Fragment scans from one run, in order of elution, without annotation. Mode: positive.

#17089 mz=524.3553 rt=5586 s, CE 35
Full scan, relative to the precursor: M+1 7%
ProductMz;Rel. Int. [%]
185.019;45
505.467;100
506.481;48

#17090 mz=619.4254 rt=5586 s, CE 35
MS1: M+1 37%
ProductMz;Rel. Int. [%]
289.320;14
290.334;13
394.315;6
410.459;6
411.428;74
412.378;100
413.350;22
423.357;18
424.387;56
425.363;13
427.454;49
452.436;8
461.551;8
468.486;14
480.697;6
482.516;6
504.466;6
520.684;6
559.594;7
560.645;9
563.547;6
578.560;34
584.619;7
585.459;6
588.582;10
592.677;13
602.563;52
603.565;46

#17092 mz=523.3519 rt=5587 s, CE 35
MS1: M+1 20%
ProductMz;Rel. Int. [%]
185.057;29
505.468;100

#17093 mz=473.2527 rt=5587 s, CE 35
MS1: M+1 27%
ProductMz;Rel. Int. [%]
185.135;41
193.132;83
203.181;63
215.169;48
217.226;56
227.242;64
245.163;70
247.128;39
248.173;39
273.259;52
286.278;60
287.286;70
296.257;100
297.236;51
301.162;40
311.312;82
314.242;90
315.240;62
339.291;73
340.240;88
347.230;46
349.380;39
363.277;45
367.312;52
377.342;55
410.392;37
454.321;39
455.338;87

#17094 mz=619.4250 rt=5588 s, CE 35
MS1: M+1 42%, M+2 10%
ProductMz;Rel. Int. [%]
271.254;3
297.153;4
308.194;5
309.189;3
325.349;5
341.187;5
357.255;3
393.355;4
410.331;9
411.397;100
423.374;52
433.476;3
435.427;4
451.351;7
467.502;13
479.495;4
481.491;4
489.480;5
503.533;4
559.495;10
562.481;4
573.573;5
577.576;21
583.524;5
587.571;8
591.700;10
601.359;35
602.628;4

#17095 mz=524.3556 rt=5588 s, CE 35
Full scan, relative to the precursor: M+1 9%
ProductMz;Rel. Int. [%]
185.019;34
186.049;2
505.478;100
506.511;40

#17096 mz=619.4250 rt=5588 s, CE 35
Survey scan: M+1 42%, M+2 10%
ProductMz;Rel. Int. [%]
290.359;21
326.393;8
411.357;89
412.346;100
413.380;14
423.365;21
424.477;54
425.398;14
426.358;11
427.457;56
452.449;6
462.436;7
467.338;7
468.375;14
482.378;6
547.483;8
560.604;6
561.610;9
563.389;6
577.924;7
578.607;30
579.698;8
584.702;8
588.784;12
589.735;8
592.659;6
602.599;44
603.551;57

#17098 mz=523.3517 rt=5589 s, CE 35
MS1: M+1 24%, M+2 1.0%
ProductMz;Rel. Int. [%]
185.063;28
505.439;100

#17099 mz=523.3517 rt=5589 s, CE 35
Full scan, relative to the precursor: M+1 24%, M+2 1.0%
ProductMz;Rel. Int. [%]
185.030;43
186.068;3
505.488;100
506.470;50

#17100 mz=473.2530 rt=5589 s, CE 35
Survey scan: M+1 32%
ProductMz;Rel. Int. [%]
193.141;61
209.143;32
217.092;32
226.243;29
227.176;28
243.201;36
245.242;43
247.242;44
273.303;45
286.233;52
287.307;30
296.253;83
297.247;50
311.315;32
314.294;56
325.325;34
339.320;64
340.316;57
349.409;31
353.396;39
363.357;37
367.367;47
375.433;30
377.315;32
381.439;44
427.449;31
454.392;37
455.499;100

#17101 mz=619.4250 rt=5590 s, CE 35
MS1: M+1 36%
ProductMz;Rel. Int. [%]
289.269;25
308.160;7
325.337;4
349.326;5
393.416;5
395.651;4
407.460;4
410.430;16
411.428;100
423.381;59
433.524;5
449.397;4
451.549;4
467.430;13
479.560;4
503.446;6
517.479;4
559.649;10
561.495;5
569.508;4
573.748;6
576.891;5
577.623;24
583.626;8
587.590;11
591.560;12
600.619;7
601.533;31

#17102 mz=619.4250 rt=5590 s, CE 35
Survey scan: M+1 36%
ProductMz;Rel. Int. [%]
289.261;28
392.716;7
411.363;83
412.340;100
413.441;13
420.455;7
423.472;27
424.468;47
426.459;8
427.339;65
449.434;13
468.557;12
469.412;8
486.352;8
518.402;8
559.651;10
561.460;11
563.427;8
574.569;20
578.568;23
584.549;10
585.524;12
588.600;20
589.580;17
590.646;12
592.727;17
602.582;70
603.548;89

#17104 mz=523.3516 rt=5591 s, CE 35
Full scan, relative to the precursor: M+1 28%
ProductMz;Rel. Int. [%]
184.499;3
185.186;26
505.445;100

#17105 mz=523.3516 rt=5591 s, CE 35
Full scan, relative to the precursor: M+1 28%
ProductMz;Rel. Int. [%]
185.058;42
186.054;4
505.499;100
506.464;49

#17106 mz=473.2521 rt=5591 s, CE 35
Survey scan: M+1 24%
ProductMz;Rel. Int. [%]
191.173;38
193.132;66
225.019;36
227.227;37
245.194;45
247.199;48
248.193;36
255.282;36
269.250;46
273.210;62
287.132;52
296.266;75
297.244;40
311.309;68
314.314;67
315.265;62
321.209;39
325.212;39
339.283;60
340.337;73
349.348;34
367.307;40
368.206;34
381.402;79
427.300;37
445.398;46
454.426;38
455.420;100

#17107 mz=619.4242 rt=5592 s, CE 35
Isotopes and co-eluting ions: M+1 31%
ProductMz;Rel. Int. [%]
289.324;28
308.002;13
309.198;7
325.349;5
341.237;7
393.305;7
410.245;13
411.425;100
422.905;6
423.508;57
467.450;11
493.195;4
517.035;5
541.630;5
545.638;4
557.518;5
559.528;13
561.480;5
562.296;6
573.570;10
575.690;5
576.582;6
577.537;21
583.656;8
587.574;10
591.569;12
600.844;24
601.592;44

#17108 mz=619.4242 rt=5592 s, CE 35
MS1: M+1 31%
ProductMz;Rel. Int. [%]
289.272;9
290.338;10
349.374;9
393.397;8
411.323;72
412.396;97
413.377;17
423.487;21
424.465;53
425.333;10
426.510;12
427.360;88
463.328;9
467.163;15
468.482;13
501.428;8
561.508;11
574.613;12
578.662;30
579.651;10
584.762;11
585.744;13
588.561;22
589.561;11
592.403;16
602.555;52
603.434;100
604.537;9

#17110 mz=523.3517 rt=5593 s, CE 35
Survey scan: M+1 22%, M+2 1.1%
ProductMz;Rel. Int. [%]
185.064;32
505.461;100

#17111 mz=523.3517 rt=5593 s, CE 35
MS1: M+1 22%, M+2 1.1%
ProductMz;Rel. Int. [%]
185.067;40
505.503;100
506.509;39

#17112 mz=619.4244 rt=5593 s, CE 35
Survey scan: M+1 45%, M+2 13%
ProductMz;Rel. Int. [%]
289.284;24
308.093;11
309.122;5
325.241;6
353.895;7
393.452;6
395.450;6
410.448;12
411.343;100
423.382;55
433.305;5
467.294;23
499.514;5
531.579;6
545.347;7
557.424;5
559.672;19
561.769;7
563.355;6
572.624;8
573.496;8
575.585;6
577.585;27
583.614;9
587.312;13
591.812;9
600.668;17
601.619;71

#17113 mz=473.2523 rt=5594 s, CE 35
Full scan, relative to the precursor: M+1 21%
ProductMz;Rel. Int. [%]
158.935;25
191.175;24
193.044;32
217.135;24
219.122;23
227.150;23
245.065;33
267.238;25
269.223;29
273.151;26
286.187;29
287.214;32
296.240;38
314.268;42
325.250;32
339.264;33
340.281;34
347.279;26
349.332;24
352.171;22
363.393;24
367.259;24
399.135;23
409.240;23
437.288;32
445.308;26
454.308;30
455.422;100

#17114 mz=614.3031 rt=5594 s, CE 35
ProductMz;Rel. Int. [%]
227.186;31
353.337;11
365.439;11
421.915;12
425.898;13
441.467;23
444.201;12
461.333;11
463.863;13
467.199;11
475.704;16
511.471;11
515.559;11
531.852;11
535.223;12
539.466;18
550.064;12
555.366;16
557.438;28
567.568;53
568.482;53
569.563;16
571.751;12
573.433;13
586.513;14
595.518;100
596.643;75
597.508;33

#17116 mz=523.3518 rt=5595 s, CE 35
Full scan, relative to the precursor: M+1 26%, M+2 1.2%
ProductMz;Rel. Int. [%]
185.127;30
505.408;100

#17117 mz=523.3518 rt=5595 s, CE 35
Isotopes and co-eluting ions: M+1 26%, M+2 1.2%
ProductMz;Rel. Int. [%]
185.018;46
186.131;4
505.494;100
506.472;53

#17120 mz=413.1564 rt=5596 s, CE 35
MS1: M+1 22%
ProductMz;Rel. Int. [%]
221.014;100
394.315;8
395.343;12

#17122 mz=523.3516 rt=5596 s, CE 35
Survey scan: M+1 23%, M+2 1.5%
ProductMz;Rel. Int. [%]
185.113;27
505.411;100

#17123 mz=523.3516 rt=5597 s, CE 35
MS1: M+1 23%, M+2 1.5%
ProductMz;Rel. Int. [%]
185.059;43
186.107;4
505.498;100
506.466;50

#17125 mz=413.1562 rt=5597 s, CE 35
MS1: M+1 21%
ProductMz;Rel. Int. [%]
221.056;100
394.318;4
395.368;8

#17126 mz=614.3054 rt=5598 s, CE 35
ProductMz;Rel. Int. [%]
206.073;15
227.237;31
317.385;18
333.170;11
385.466;11
401.249;13
405.455;12
441.333;11
455.391;12
468.662;12
483.404;26
509.375;31
532.645;20
539.692;23
546.793;13
553.474;16
554.496;12
555.434;18
556.474;13
557.363;13
567.647;41
568.510;26
569.433;16
570.637;44
585.685;20
595.474;100
596.470;81
597.445;26

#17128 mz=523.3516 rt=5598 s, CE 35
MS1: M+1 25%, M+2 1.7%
ProductMz;Rel. Int. [%]
185.111;27
505.435;100

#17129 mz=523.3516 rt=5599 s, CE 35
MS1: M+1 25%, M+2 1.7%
ProductMz;Rel. Int. [%]
185.063;45
186.094;4
505.494;100
506.478;47

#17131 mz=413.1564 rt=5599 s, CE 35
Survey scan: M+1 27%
ProductMz;Rel. Int. [%]
221.050;100
394.298;3
395.308;6

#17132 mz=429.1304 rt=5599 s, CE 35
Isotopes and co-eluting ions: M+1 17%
ProductMz;Rel. Int. [%]
177.143;2
197.106;2
203.825;3
210.819;3
236.938;100
253.109;2
254.970;3
263.313;2
281.289;2
307.029;2
316.152;6
317.220;5
341.025;12
354.935;3
356.673;2
367.005;3
368.282;2
369.349;7
382.669;2
383.329;12
392.016;4
393.425;9
394.699;2
397.256;3
410.399;23
411.341;36
412.206;3
413.383;3

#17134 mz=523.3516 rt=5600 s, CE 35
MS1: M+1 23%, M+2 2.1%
ProductMz;Rel. Int. [%]
184.989;28
505.457;100

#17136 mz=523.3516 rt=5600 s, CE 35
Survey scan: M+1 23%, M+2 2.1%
ProductMz;Rel. Int. [%]
185.039;39
186.088;2
505.461;100
506.529;36

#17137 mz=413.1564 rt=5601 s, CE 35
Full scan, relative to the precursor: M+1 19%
ProductMz;Rel. Int. [%]
221.048;100
394.345;2
395.348;5

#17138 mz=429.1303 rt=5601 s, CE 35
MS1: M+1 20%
ProductMz;Rel. Int. [%]
184.986;2
186.112;2
202.931;3
237.080;100
239.255;2
298.886;3
315.214;3
328.978;6
341.137;4
368.774;2
383.443;7
392.229;3
397.228;3
410.396;13
411.407;27

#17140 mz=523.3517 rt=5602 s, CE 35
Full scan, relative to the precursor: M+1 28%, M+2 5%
ProductMz;Rel. Int. [%]
185.111;28
505.437;100

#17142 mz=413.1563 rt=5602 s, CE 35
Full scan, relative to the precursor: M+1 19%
ProductMz;Rel. Int. [%]
221.043;100
395.413;3

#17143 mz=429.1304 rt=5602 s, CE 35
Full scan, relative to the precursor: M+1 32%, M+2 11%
ProductMz;Rel. Int. [%]
185.017;2
236.996;100
341.188;6
369.438;4
382.453;3
383.386;5
392.427;2
393.400;3
410.343;10
411.407;22

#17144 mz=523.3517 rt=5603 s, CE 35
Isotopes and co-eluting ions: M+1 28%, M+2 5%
ProductMz;Rel. Int. [%]
185.041;41
186.096;2
505.470;100
506.501;53

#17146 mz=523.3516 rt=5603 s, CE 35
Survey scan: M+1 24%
ProductMz;Rel. Int. [%]
185.094;33
505.402;100

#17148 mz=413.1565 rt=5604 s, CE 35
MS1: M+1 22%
ProductMz;Rel. Int. [%]
221.061;100
395.433;2

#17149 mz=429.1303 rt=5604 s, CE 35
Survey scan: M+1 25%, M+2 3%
ProductMz;Rel. Int. [%]
193.088;3
236.959;100
341.138;7
369.421;3
383.355;3
393.444;4
410.380;9
411.295;19
419.958;2

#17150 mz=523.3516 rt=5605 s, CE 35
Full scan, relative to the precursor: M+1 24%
ProductMz;Rel. Int. [%]
185.048;32
186.132;2
505.484;100
506.441;30

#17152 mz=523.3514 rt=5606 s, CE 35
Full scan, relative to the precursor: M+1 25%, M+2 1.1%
ProductMz;Rel. Int. [%]
185.117;31
505.434;100

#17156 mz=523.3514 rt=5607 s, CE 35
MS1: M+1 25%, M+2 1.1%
ProductMz;Rel. Int. [%]
185.073;38
505.482;100
506.491;43

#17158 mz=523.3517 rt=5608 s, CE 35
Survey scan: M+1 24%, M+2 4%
ProductMz;Rel. Int. [%]
185.099;30
505.403;100

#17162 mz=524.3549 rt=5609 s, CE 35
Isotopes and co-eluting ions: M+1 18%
ProductMz;Rel. Int. [%]
185.033;41
186.172;3
505.478;100
506.450;51

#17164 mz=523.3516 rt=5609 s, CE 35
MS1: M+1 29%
ProductMz;Rel. Int. [%]
185.030;33
505.463;100

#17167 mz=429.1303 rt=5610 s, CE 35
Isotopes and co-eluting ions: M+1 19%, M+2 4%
ProductMz;Rel. Int. [%]
236.977;100
341.123;4
369.381;3
383.344;2
393.302;3

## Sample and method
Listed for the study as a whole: Petroselinum crispum, blank sample
Instrument: LTQ-FT (Thermo Fisher Scientific)
Sample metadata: organism: Petroselinum crispum; tissue: root; treatment: cultivation shelf grown, 15N labeled
Project: LC-MS analysis of parsley
